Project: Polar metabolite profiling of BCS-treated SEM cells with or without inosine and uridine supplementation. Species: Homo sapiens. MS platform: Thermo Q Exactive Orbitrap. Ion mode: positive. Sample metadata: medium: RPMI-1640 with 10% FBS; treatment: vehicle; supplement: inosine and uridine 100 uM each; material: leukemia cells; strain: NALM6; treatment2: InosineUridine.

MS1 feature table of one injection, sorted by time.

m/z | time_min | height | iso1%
489.361 | 0.63 | 5.4e4 | -
306.300 | 0.63 | 5.0e4 | -
229.143 | 0.63 | 4.8e4 | -
475.414 | 0.65 | 9.9e4 | -
193.144 | 0.65 | 7.6e4 | -
172.116 | 0.65 | 7.1e4 | -
200.201 | 0.65 | 6.3e4 | -
254.121 | 0.65 | 5.5e4 | -
184.073 | 0.67 | 5.2e4 | -
648.517 | 0.71 | 8.4e4 | -
144.927 | 0.71 | 5.0e4 | -
328.175 | 0.71 | 4.8e4 | -
72.162 | 0.73 | 8.7e4 | -
772.618 | 0.73 | 6.1e4 | -
152.070 | 0.73 | 5.7e4 | -
151.112 | 0.73 | 5.6e4 | -
185.092 | 0.79 | 6.8e4 | -
223.096 | 0.81 | 6.9e4 | -
99.055 | 0.81 | 6.3e4 | -
191.164 | 0.81 | 6.3e4 | -
579.534 | 0.81 | 5.3e4 | -
747.571 | 0.81 | 5.3e4 | -
319.284 | 0.83 | 6.6e4 | -
130.086 | 0.83 | 5.1e4 | -
285.289 | 0.83 | 5.0e4 | -
271.115 | 0.83 | 4.9e4 | -
152.107 | 0.83 | 4.5e4 | -
85.076 | 0.85 | 2.2e5 | -
103.087 | 0.85 | 1.0e5 | -
322.910 | 0.85 | 4.7e4 | -
237.164 | 0.87 | 7.0e4 | -
114.055 | 0.87 | 6.8e4 | -
240.152 | 0.89 | 5.6e4 | -
392.313 | 0.89 | 5.2e4 | -
214.144 | 0.89 | 4.6e4 | -
141.091 | 0.91 | 6.0e4 | -
113.071 | 0.91 | 6.0e4 | -
621.494 | 0.91 | 5.5e4 | -
211.133 | 0.93 | 6.5e4 | -
403.232 | 0.93 | 6.1e4 | -
